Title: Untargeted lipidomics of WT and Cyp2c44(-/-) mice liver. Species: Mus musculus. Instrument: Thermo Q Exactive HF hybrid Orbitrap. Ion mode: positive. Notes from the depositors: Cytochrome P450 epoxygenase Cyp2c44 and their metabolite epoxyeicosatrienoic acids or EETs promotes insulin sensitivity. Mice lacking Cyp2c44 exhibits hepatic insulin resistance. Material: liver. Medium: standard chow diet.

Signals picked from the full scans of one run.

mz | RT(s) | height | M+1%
300.2533 | 124 | 1.1e6 | -
328.2480 | 125 | 2.4e6 | -
441.2091 | 125 | 1.2e6 | -
457.1829 | 125 | 9.9e5 | -
345.2099 | 125 | 9.3e5 | -
535.3105 | 129 | 1.0e6 | -
310.2012 | 131 | 1.2e6 | -
326.1961 | 134 | 1.7e6 | -
237.1485 | 135 | 3.4e6 | 15
399.1413 | 135 | 2.5e6 | 23
352.1966 | 135 | 1.4e6 | -
383.1675 | 135 | 1.2e6 | -
219.1380 | 136 | 3.0e6 | 15
383.2425 | 136 | 2.5e6 | -
494.2594 | 136 | 2.1e6 | -
323.2217 | 137 | 1.7e6 | -
345.1909 | 137 | 1.7e6 | -
461.2740 | 137 | 1.6e6 | -
286.2378 | 138 | 1.2e6 | -
233.1535 | 138 | 1.2e6 | -
249.2060 | 138 | 9.7e5 | -
330.2639 | 139 | 9.4e6 | 20
313.2373 | 139 | 8.7e6 | 19
432.2381 | 139 | 2.4e6 | -
269.2111 | 139 | 1.7e6 | -
305.1744 | 139 | 1.4e6 | -
415.2113 | 139 | 1.1e6 | -
274.2740 | 140 | 8.4e6 | 20
228.1959 | 140 | 1.4e6 | -
320.2068 | 141 | 5.0e6 | 16
343.2954 | 142 | 5.7e6 | 19
372.2379 | 142 | 5.4e6 | -
316.2482 | 142 | 3.3e6 | 19
355.2114 | 142 | 2.9e6 | -
577.2805 | 142 | 1.5e6 | 45
225.1849 | 142 | 9.6e5 | -
267.2318 | 143 | 2.3e6 | 20
285.2901 | 143 | 2.2e6 | -
325.2374 | 144 | 2.3e6 | 19
345.1671 | 144 | 2.3e6 | 17
265.2163 | 144 | 1.3e6 | -
361.1411 | 144 | 1.1e6 | -
340.2117 | 145 | 5.4e6 | 20
399.1414 | 145 | 1.8e6 | -
342.2636 | 145 | 1.6e6 | -
356.2794 | 147 | 2.8e6 | 22
272.2584 | 147 | 1.5e6 | -
339.2529 | 148 | 1.3e6 | -
373.2413 | 148 | 1.2e6 | -
244.2272 | 150 | 1.8e6 | -
227.2006 | 151 | 5.7e6 | 15
368.2427 | 152 | 2.1e6 | 21
358.2015 | 152 | 1.0e6 | -
273.1849 | 153 | 7.8e6 | 20
300.2534 | 153 | 5.4e6 | 18
333.2060 | 153 | 2.9e6 | 22
283.2268 | 153 | 2.7e6 | 19
403.2325 | 155 | 2.3e6 | -
318.2640 | 155 | 2.0e6 | -
436.2538 | 156 | 4.6e6 | -
221.1537 | 156 | 4.2e6 | 15
319.2268 | 156 | 2.1e6 | -
420.2590 | 157 | 7.0e6 | 24
313.3214 | 157 | 1.4e6 | -
286.2741 | 158 | 6.9e6 | 18
332.2433 | 162 | 2.2e6 | 19
332.2796 | 163 | 6.6e6 | 19
312.2534 | 165 | 1.2e6 | -
295.2269 | 167 | 7.4e6 | 19
301.2161 | 167 | 9.7e5 | -
400.3055 | 168 | 2.5e6 | 26
383.2791 | 168 | 1.4e6 | -
372.2741 | 171 | 2.1e6 | 24
293.1747 | 171 | 2.0e6 | 18
325.2374 | 173 | 1.4e6 | -
207.1379 | 174 | 4.5e6 | 14
327.0782 | 180 | 3.3e6 | 21
416.3368 | 181 | 1.7e6 | 25
221.1173 | 181 | 1.7e6 | -
342.3002 | 181 | 1.5e6 | 22
344.1047 | 181 | 1.1e6 | -
277.1798 | 182 | 1.3e6 | 20
314.2690 | 183 | 8.7e6 | 20
294.2065 | 183 | 2.1e6 | 20
279.2319 | 183 | 1.8e6 | 19
370.2948 | 185 | 1.1e6 | 25
327.2531 | 191 | 2.6e6 | 18
440.3366 | 191 | 1.1e6 | 32
304.2999 | 192 | 3.2e6 | 22
311.2581 | 192 | 1.2e6 | -
317.2112 | 192 | 9.2e5 | -
566.3237 | 196 | 2.1e6 | 34
458.3472 | 196 | 9.0e5 | 32
542.3235 | 197 | 8.3e6 | 31
570.2827 | 198 | 3.3e6 | 33
353.2686 | 199 | 1.1e6 | -
518.3244 | 201 | 1.8e6 | -
247.1690 | 201 | 1.3e6 | -
348.2381 | 201 | 1.0e6 | -
524.2762 | 202 | 1.3e6 | 30
